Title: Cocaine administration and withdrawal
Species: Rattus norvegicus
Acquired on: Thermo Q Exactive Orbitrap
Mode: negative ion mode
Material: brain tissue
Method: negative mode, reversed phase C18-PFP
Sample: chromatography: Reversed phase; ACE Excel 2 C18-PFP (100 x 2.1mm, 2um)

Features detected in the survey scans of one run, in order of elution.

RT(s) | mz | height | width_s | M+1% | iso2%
312 | 433.3 | 8.9e3 | 6 | - | -
312 | 387.1 | 8.8e3 | 5 | - | -
312 | 833.9 | 8.7e3 | 4 | - | -
312 | 289.2 | 6.9e3 | 5 | - | -
312 | 731.3 | 6.7e3 | 6 | - | -
312 | 490.3 | 6.4e3 | 5 | - | -
312 | 913.5 | 5.8e3 | 6 | - | -
312 | 395.3 | 9.7e3 | 2 | - | -
312 | 337.4 | 8.6e3 | 4 | - | -
312 | 885.2 | 8.2e3 | 5 | - | -
312 | 481.6 | 6.3e3 | 3 | - | -
312 | 529.4 | 5.7e3 | 3 | - | -
312 | 277.3 | 3.2e4 | 2 | - | -
312 | 219.2 | 9.0e3 | 3 | - | -
312 | 541.4 | 8.6e3 | 4 | - | -
312 | 848.0 | 8.0e3 | 4 | - | -
312 | 891.0 | 7.5e3 | 8 | - | -
312 | 904.6 | 7.5e3 | 2 | - | -
312 | 780.8 | 7.3e3 | 4 | - | -
312 | 410.3 | 7.2e3 | 3 | - | -
312 | 824.5 | 6.8e3 | 3 | - | -
312 | 478.2 | 6.6e3 | 3 | - | -
312 | 195.2 | 6.4e3 | 5 | - | -
312 | 712.7 | 6.2e3 | 2 | - | -
312 | 947.1 | 6.1e3 | 5 | - | -
312 | 812.1 | 5.8e3 | 5 | 76 | -
313 | 243.2 | 2.4e4 | 2 | - | -
313 | 843.0 | 1.2e4 | 3 | - | -
313 | 897.2 | 1.1e4 | 3 | - | -
313 | 356.5 | 1.1e4 | 3 | - | -
313 | 465.3 | 1.0e4 | 6 | - | -
313 | 562.6 | 9.2e3 | 3 | - | -
313 | 508.4 | 6.8e3 | 9 | - | -
313 | 923.3 | 6.7e3 | 3 | - | -
313 | 962.0 | 6.6e3 | 3 | - | -
313 | 628.2 | 6.6e3 | 4 | - | -
313 | 522.4 | 6.4e3 | 4 | - | -
313 | 580.5 | 6.3e3 | 3 | - | -
313 | 381.0 | 3.4e4 | 2 | - | -
313 | 403.2 | 2.2e4 | 2 | - | -
313 | 770.5 | 2.1e4 | 4 | - | -
313 | 307.2 | 2.0e4 | 2 | - | -
313 | 457.4 | 1.8e4 | 2 | - | -
313 | 358.2 | 1.6e4 | 3 | - | -
313 | 371.1 | 1.4e4 | 3 | - | -
313 | 886.4 | 1.3e4 | 5 | - | -
313 | 173.0 | 1.3e4 | 8 | - | -
313 | 372.0 | 1.2e4 | 1 | - | -
313 | 832.0 | 1.1e4 | 3 | - | -
313 | 758.6 | 1.1e4 | 2 | - | -
313 | 306.3 | 1.1e4 | 2 | - | -
313 | 704.2 | 1.0e4 | 2 | - | -
313 | 129.0 | 9.9e3 | 14 | - | -
313 | 652.8 | 9.8e3 | 3 | 33 | -
313 | 873.4 | 8.9e3 | 3 | - | -
313 | 421.2 | 8.8e3 | 9 | - | -
313 | 912.2 | 8.8e3 | 6 | - | -
313 | 322.3 | 7.9e3 | 4 | - | -
313 | 197.1 | 7.0e3 | 5 | - | -
313 | 936.0 | 6.3e3 | 4 | - | -
313 | 666.6 | 5.9e3 | 2 | 57 | -
313 | 815.5 | 5.9e3 | 4 | - | -
313 | 801.2 | 5.7e3 | 3 | - | -
314 | 450.6 | 2.1e4 | 2 | - | -
314 | 836.1 | 1.3e4 | 6 | - | -
314 | 411.3 | 1.1e4 | 5 | - | -
314 | 585.4 | 9.7e3 | 1 | - | -
314 | 512.2 | 9.0e3 | 6 | - | -
314 | 794.4 | 8.8e3 | 3 | - | -
314 | 917.0 | 8.5e3 | 2 | - | -
314 | 767.7 | 8.1e3 | 2 | - | -
314 | 316.2 | 7.6e3 | 5 | - | -
314 | 772.7 | 5.9e3 | 5 | - | -
314 | 861.3 | 3.7e4 | 5 | - | -
314 | 415.1 | 3.7e4 | 3 | 24 | -
314 | 810.7 | 3.3e4 | 3 | - | -
314 | 357.1 | 2.0e4 | 7 | - | -
314 | 863.3 | 1.9e4 | 3 | - | -
314 | 752.8 | 1.6e4 | 5 | - | -
314 | 355.3 | 1.4e4 | 3 | - | -
314 | 221.0 | 1.3e4 | 2 | - | -
314 | 93.1 | 1.3e4 | 6 | - | -
314 | 205.2 | 1.3e4 | 3 | - | -
314 | 715.6 | 1.3e4 | 5 | - | -
314 | 871.6 | 1.1e4 | 3 | - | -
314 | 934.3 | 1.1e4 | 3 | - | -
314 | 420.2 | 9.2e3 | 5 | - | -
314 | 165.1 | 8.9e3 | 3 | - | -
314 | 584.8 | 8.9e3 | 3 | - | -
314 | 998.6 | 8.0e3 | 5 | - | -
314 | 158.1 | 7.7e3 | 3 | - | -
314 | 763.4 | 7.3e3 | 3 | - | -
314 | 655.3 | 6.6e3 | 4 | - | -
314 | 734.3 | 6.4e3 | 2 | - | -
314 | 435.3 | 3.4e4 | 2 | - | -
314 | 461.3 | 3.4e4 | 3 | - | -
314 | 716.6 | 3.1e4 | 3 | - | -
314 | 439.4 | 3.0e4 | 3 | 22 | -
314 | 474.2 | 2.5e4 | 3 | - | -
314 | 899.6 | 2.0e4 | 2 | - | -
314 | 516.3 | 1.8e4 | 2 | - | -
314 | 258.3 | 1.7e4 | 2 | - | -
314 | 365.2 | 1.6e4 | 4 | - | -
314 | 632.8 | 1.6e4 | 3 | - | -
314 | 760.4 | 1.2e4 | 4 | - | -
314 | 203.2 | 1.2e4 | 2 | - | -
314 | 677.3 | 9.4e3 | 3 | - | -
314 | 824.0 | 9.3e3 | 2 | - | -
314 | 854.4 | 7.7e3 | 6 | - | -
314 | 928.0 | 7.0e3 | 4 | - | -
314 | 208.2 | 5.8e3 | 2 | - | -
315 | 463.9 | 3.8e4 | 2 | 50 | -
315 | 856.2 | 2.3e4 | 2 | - | -
315 | 799.8 | 2.2e4 | 2 | - | -
315 | 792.5 | 1.7e4 | 2 | - | -
315 | 709.6 | 1.6e4 | 4 | - | -
315 | 413.4 | 1.5e4 | 2 | - | -
315 | 246.1 | 1.4e4 | 3 | - | -
315 | 425.3 | 1.4e4 | 5 | - | -
315 | 392.8 | 1.3e4 | 2 | - | -
315 | 728.7 | 1.3e4 | 6 | - | -
315 | 885.9 | 1.3e4 | 3 | - | -
315 | 827.9 | 1.2e4 | 2 | - | -
315 | 884.4 | 1.2e4 | 3 | - | -
315 | 523.3 | 1.2e4 | 2 | - | -
315 | 888.2 | 1.2e4 | 2 | - | -
315 | 553.6 | 1.2e4 | 3 | - | -
315 | 754.7 | 1.2e4 | 5 | - | -
315 | 858.5 | 1.1e4 | 5 | - | -
315 | 328.3 | 1.1e4 | 3 | - | -
315 | 486.8 | 1.1e4 | 3 | - | -
315 | 898.1 | 1.0e4 | 6 | - | -
315 | 740.9 | 9.7e3 | 2 | - | -
315 | 769.8 | 8.7e3 | 3 | - | -
315 | 726.4 | 8.7e3 | 3 | - | -
315 | 773.9 | 7.7e3 | 3 | - | -
315 | 778.3 | 7.5e3 | 4 | 61 | -
315 | 376.2 | 6.9e3 | 5 | - | -
315 | 946.3 | 6.6e3 | 4 | - | -
315 | 374.3 | 6.1e3 | 6 | - | -
315 | 757.2 | 6.1e3 | 3 | - | -
315 | 184.1 | 2.0e4 | 4 | - | -
315 | 981.1 | 1.7e4 | 4 | - | -
315 | 842.0 | 1.6e4 | 7 | - | -
315 | 924.8 | 1.5e4 | 2 | - | -
315 | 793.5 | 1.5e4 | 3 | - | -
315 | 892.4 | 1.4e4 | 3 | - | -
315 | 548.1 | 1.3e4 | 4 | 44 | -
315 | 605.4 | 1.0e4 | 6 | - | -
315 | 790.5 | 1.0e4 | 3 | - | -
315 | 485.4 | 9.0e3 | 4 | - | -
315 | 784.9 | 9.0e3 | 3 | - | -
315 | 138.1 | 8.0e3 | 3 | - | -
315 | 535.2 | 7.9e3 | 3 | - | -
315 | 563.9 | 7.3e3 | 4 | - | -
315 | 695.5 | 6.6e3 | 4 | - | -
315 | 641.9 | 6.4e3 | 3 | - | -
316 | 321.1 | 3.1e4 | 3 | - | -
316 | 862.3 | 3.1e4 | 2 | - | -
316 | 271.3 | 2.2e4 | 3 | - | -
316 | 293.2 | 2.2e4 | 3 | - | -
316 | 564.9 | 1.6e4 | 2 | - | -
316 | 925.5 | 1.1e4 | 3 | - | -
316 | 826.7 | 1.1e4 | 5 | - | -
316 | 854.9 | 9.4e3 | 2 | - | -
316 | 391.5 | 9.3e3 | 3 | - | -
316 | 745.4 | 8.5e3 | 7 | - | -
316 | 452.5 | 8.3e3 | 2 | - | -
316 | 937.0 | 8.1e3 | 3 | - | -
316 | 819.5 | 7.8e3 | 3 | - | -
316 | 821.9 | 7.1e3 | 4 | - | -
316 | 352.3 | 7.0e3 | 5 | - | -
316 | 738.6 | 6.4e3 | 3 | - | -
316 | 568.3 | 6.2e3 | 2 | - | -
316 | 359.2 | 2.5e4 | 2 | - | -
316 | 729.9 | 1.9e4 | 3 | - | -
316 | 264.3 | 1.8e4 | 3 | - | -
316 | 957.6 | 1.5e4 | 3 | - | -
316 | 897.2 | 1.3e4 | 2 | - | -
316 | 903.3 | 1.2e4 | 3 | - | -
316 | 504.5 | 1.1e4 | 3 | - | -
316 | 323.3 | 1.1e4 | 3 | - | -
316 | 335.3 | 1.0e4 | 2 | - | -
316 | 855.7 | 1.0e4 | 3 | - | -
316 | 429.3 | 9.9e3 | 4 | - | -
316 | 686.4 | 9.8e3 | 4 | - | -
316 | 479.3 | 9.7e3 | 2 | - | -
316 | 550.6 | 9.0e3 | 3 | - | -
316 | 158.9 | 8.5e3 | 2 | - | -
316 | 667.7 | 8.4e3 | 2 | - | -
316 | 379.2 | 7.5e3 | 3 | - | -
316 | 899.9 | 2.3e4 | 2 | - | -
316 | 309.2 | 1.9e4 | 2 | - | -
316 | 731.6 | 1.5e4 | 3 | - | -
316 | 631.9 | 1.5e4 | 5 | - | -
316 | 394.4 | 1.5e4 | 3 | - | -
316 | 630.5 | 1.5e4 | 2 | - | -
316 | 161.1 | 1.2e4 | 2 | - | -
316 | 833.5 | 1.1e4 | 5 | - | -
316 | 736.3 | 9.2e3 | 3 | 43 | -
316 | 693.4 | 9.0e3 | 3 | - | -
316 | 843.5 | 8.7e3 | 2 | - | -
316 | 665.4 | 6.8e3 | 4 | - | -
316 | 785.5 | 5.9e3 | 4 | - | -
317 | 383.3 | 2.5e4 | 3 | - | -
317 | 681.5 | 1.4e4 | 3 | - | -
317 | 475.2 | 1.1e4 | 3 | - | -
317 | 953.1 | 1.1e4 | 2 | - | -
317 | 915.2 | 1.1e4 | 5 | - | -
317 | 999.6 | 1.0e4 | 2 | - | -
317 | 371.4 | 1.0e4 | 3 | - | -
317 | 606.5 | 9.7e3 | 3 | - | -
317 | 473.4 | 9.5e3 | 3 | - | -
317 | 549.6 | 9.1e3 | 3 | - | -
317 | 711.6 | 7.2e3 | 3 | - | -
317 | 477.4 | 6.9e3 | 2 | - | -
317 | 853.7 | 6.8e3 | 5 | - | -
317 | 928.5 | 3.7e4 | 1 | - | -
317 | 269.3 | 3.3e4 | 2 | - | -
317 | 502.5 | 2.9e4 | 1 | - | -
317 | 542.3 | 2.8e4 | 1 | - | -
317 | 951.1 | 2.7e4 | 3 | - | -
317 | 543.3 | 2.5e4 | 1 | - | -
317 | 285.1 | 2.5e4 | 4 | - | -
317 | 478.7 | 2.5e4 | 2 | - | -
317 | 298.0 | 2.4e4 | 2 | - | -
317 | 682.3 | 1.8e4 | 5 | - | -
317 | 970.7 | 1.8e4 | 2 | - | -
317 | 927.4 | 1.8e4 | 2 | - | -
317 | 722.9 | 1.7e4 | 2 | - | -
317 | 292.3 | 1.7e4 | 2 | - | -
317 | 284.4 | 1.6e4 | 2 | - | -
317 | 916.3 | 1.6e4 | 4 | - | -
317 | 744.5 | 1.5e4 | 1 | - | -
317 | 537.5 | 1.5e4 | 3 | - | -
317 | 898.9 | 1.4e4 | 2 | - | -
317 | 334.4 | 1.2e4 | 7 | - | -
317 | 931.2 | 1.2e4 | 3 | - | -
317 | 699.9 | 1.2e4 | 3 | - | -
317 | 155.0 | 9.2e3 | 3 | - | -
317 | 771.0 | 9.1e3 | 3 | - | -
317 | 513.5 | 8.9e3 | 3 | - | -
317 | 761.5 | 8.4e3 | 3 | - | -
317 | 561.6 | 8.3e3 | 2 | - | -
317 | 774.5 | 8.0e3 | 2 | - | -
317 | 704.4 | 6.9e3 | 2 | - | -
317 | 449.4 | 1.9e4 | 1 | - | -
317 | 639.1 | 1.9e4 | 1 | - | -
317 | 905.1 | 1.9e4 | 2 | - | -
317 | 682.7 | 1.9e4 | 2 | - | -
317 | 373.4 | 1.6e4 | 2 | - | -
317 | 930.4 | 1.3e4 | 1 | - | -
317 | 506.7 | 1.2e4 | 3 | - | -
317 | 414.6 | 1.1e4 | 3 | - | -
317 | 881.0 | 1.1e4 | 3 | - | -
317 | 697.1 | 1.1e4 | 2 | - | -
317 | 351.3 | 1.1e4 | 4 | - | -
317 | 743.8 | 8.9e3 | 2 | - | -
317 | 404.5 | 8.5e3 | 4 | - | -
317 | 671.6 | 8.1e3 | 3 | - | -
318 | 646.0 | 3.4e4 | 3 | - | -
318 | 615.2 | 3.0e4 | 2 | - | -
318 | 810.3 | 2.2e4 | 2 | 61 | -
318 | 712.5 | 2.0e4 | 6 | - | -
318 | 657.7 | 1.5e4 | 3 | - | -
318 | 843.0 | 1.2e4 | 1 | - | -
318 | 771.9 | 1.2e4 | 3 | - | -
318 | 129.1 | 1.2e4 | 3 | - | -
318 | 472.3 | 1.2e4 | 5 | - | -
318 | 471.2 | 1.0e4 | 2 | - | -
318 | 489.4 | 7.8e3 | 2 | - | -
318 | 85.1 | 7.3e3 | 6 | - | -
318 | 936.3 | 7.1e3 | 2 | - | -
318 | 824.9 | 6.8e3 | 2 | - | -
318 | 629.1 | 6.1e3 | 3 | - | -
318 | 493.6 | 2.0e4 | 1 | - | -
318 | 862.7 | 1.7e4 | 3 | - | -
318 | 877.3 | 1.6e4 | 8 | 83 | -
318 | 523.3 | 1.1e4 | 4 | - | -
318 | 918.3 | 1.0e4 | 3 | - | -
318 | 720.9 | 8.7e3 | 2 | - | -
318 | 738.2 | 5.9e3 | 3 | - | -
319 | 353.3 | 3.5e4 | 1 | - | -
319 | 874.5 | 3.5e4 | 3 | - | -
319 | 455.4 | 2.9e4 | 3 | - | -
319 | 904.3 | 2.6e4 | 5 | - | -
319 | 461.5 | 2.6e4 | 3 | - | -
319 | 289.3 | 2.3e4 | 3 | - | -
319 | 758.9 | 2.1e4 | 3 | - | -
319 | 662.4 | 1.7e4 | 2 | - | -
319 | 456.4 | 1.6e4 | 1 | - | -
319 | 525.1 | 1.5e4 | 2 | - | -
319 | 864.6 | 1.4e4 | 8 | - | -
319 | 374.8 | 1.3e4 | 5 | - | -
319 | 914.5 | 1.3e4 | 4 | - | -
319 | 573.3 | 8.9e3 | 2 | - | -
319 | 659.6 | 2.6e4 | 3 | - | -
319 | 447.4 | 2.4e4 | 3 | - | -
319 | 948.0 | 2.3e4 | 2 | - | -
319 | 675.5 | 2.2e4 | 3 | - | -
319 | 683.6 | 3.8e4 | 4 | - | -
319 | 692.4 | 3.7e4 | 2 | - | -
319 | 894.3 | 3.4e4 | 2 | - | -
319 | 375.1 | 2.4e4 | 2 | - | -
319 | 796.2 | 2.1e4 | 3 | - | -
319 | 428.4 | 2.0e4 | 1 | - | -
319 | 746.7 | 1.8e4 | 2 | - | -
319 | 866.0 | 1.8e4 | 2 | - | -
319 | 923.6 | 1.8e4 | 4 | - | -
319 | 976.8 | 1.6e4 | 1 | - | -
319 | 942.3 | 1.4e4 | 3 | - | -
319 | 443.4 | 1.2e4 | 3 | - | -
319 | 392.3 | 1.2e4 | 8 | - | -
319 | 468.7 | 1.1e4 | 1 | - | -
319 | 666.5 | 1.0e4 | 5 | - | -
320 | 366.1 | 3.8e4 | 2 | - | -
320 | 623.3 | 3.1e4 | 2 | 38 | -
320 | 368.4 | 2.9e4 | 3 | - | -
320 | 585.5 | 2.9e4 | 4 | - | -
320 | 559.6 | 2.4e4 | 3 | - | -
320 | 867.1 | 2.2e4 | 2 | - | -
320 | 371.1 | 2.2e4 | 4 | - | -
320 | 930.9 | 2.1e4 | 3 | - | -
320 | 838.3 | 2.0e4 | 2 | - | -
320 | 655.7 | 1.9e4 | 3 | - | -
320 | 891.2 | 1.8e4 | 4 | - | -
320 | 335.3 | 1.1e4 | 3 | - | -
320 | 667.1 | 9.6e3 | 3 | - | -
320 | 972.1 | 3.9e4 | 3 | - | -
320 | 337.2 | 3.2e4 | 2 | - | -
320 | 504.2 | 3.1e4 | 2 | - | -
320 | 611.3 | 2.8e4 | 3 | - | -
320 | 673.4 | 2.8e4 | 3 | - | -
320 | 90.9 | 2.8e4 | 3 | - | -
320 | 527.6 | 2.7e4 | 3 | - | -
320 | 497.5 | 2.7e4 | 3 | - | -
320 | 381.4 | 2.4e4 | 2 | - | -
320 | 924.6 | 2.0e4 | 3 | - | -
320 | 492.1 | 1.9e4 | 4 | - | -
320 | 824.4 | 1.8e4 | 2 | - | -
320 | 711.3 | 1.3e4 | 2 | - | -
320 | 806.9 | 1.1e4 | 6 | - | -
321 | 858.6 | 3.8e4 | 2 | - | -
321 | 622.4 | 3.7e4 | 2 | - | -
321 | 938.9 | 3.1e4 | 2 | - | -
321 | 945.0 | 2.7e4 | 2 | - | -
321 | 896.3 | 2.5e4 | 2 | - | -
321 | 793.4 | 1.9e4 | 3 | - | -
321 | 813.5 | 1.8e4 | 2 | - | -
321 | 546.1 | 1.7e4 | 4 | - | -
321 | 643.0 | 1.1e4 | 2 | - | -
321 | 850.3 | 3.4e4 | 5 | - | -
321 | 936.3 | 2.7e4 | 2 | - | -
321 | 359.5 | 2.1e4 | 2 | - | -
321 | 95.0 | 1.9e4 | 3 | - | -
321 | 945.3 | 1.8e4 | 4 | - | -
321 | 967.4 | 1.6e4 | 4 | - | -
321 | 718.4 | 1.5e4 | 4 | - | -
321 | 87.1 | 1.0e4 | 7 | - | -
321 | 225.4 | 3.7e4 | 2 | - | -
321 | 939.9 | 3.5e4 | 2 | - | -
321 | 271.3 | 3.2e4 | 3 | - | -
321 | 171.1 | 2.3e4 | 3 | - | -
321 | 679.4 | 2.3e4 | 2 | - | -
321 | 866.5 | 2.1e4 | 4 | - | -
321 | 842.3 | 2.1e4 | 3 | - | -
321 | 484.3 | 2.0e4 | 1 | - | -
321 | 367.2 | 1.7e4 | 5 | - | -
321 | 800.0 | 1.7e4 | 2 | - | -
321 | 418.4 | 1.4e4 | 4 | - | -
321 | 403.6 | 1.4e4 | 3 | - | -
322 | 353.4 | 2.2e4 | 1 | - | -
322 | 841.8 | 1.7e4 | 5 | - | -
322 | 145.0 | 1.5e4 | 3 | - | -
322 | 447.3 | 1.1e4 | 4 | - | -
322 | 572.6 | 1.1e4 | 3 | - | -
322 | 761.7 | 3.5e4 | 3 | - | -
322 | 457.3 | 3.1e4 | 3 | - | -
322 | 455.2 | 3.0e4 | 2 | - | -
322 | 677.2 | 2.7e4 | 3 | - | -
322 | 934.9 | 2.5e4 | 2 | - | -
322 | 415.1 | 2.4e4 | 2 | - | -
322 | 412.1 | 2.3e4 | 3 | - | -
322 | 121.1 | 2.2e4 | 5 | - | -
322 | 400.7 | 2.1e4 | 3 | - | -
322 | 604.4 | 1.8e4 | 1 | - | -
323 | 760.7 | 3.9e4 | 2 | - | -
323 | 629.5 | 3.7e4 | 2 | - | -
323 | 446.6 | 3.6e4 | 3 | - | -
323 | 978.3 | 3.0e4 | 2 | - | -
323 | 724.1 | 2.8e4 | 3 | - | -
323 | 893.3 | 2.6e4 | 1 | - | -
323 | 115.1 | 2.4e4 | 9 | - | -
323 | 772.7 | 2.2e4 | 3 | - | -
323 | 93.0 | 1.7e4 | 3 | - | -
323 | 972.6 | 1.4e4 | 3 | - | -
323 | 391.4 | 3.8e4 | 3 | - | -
323 | 641.6 | 3.2e4 | 1 | - | -
323 | 371.2 | 3.0e4 | 3 | - | -
323 | 574.3 | 2.8e4 | 2 | - | -
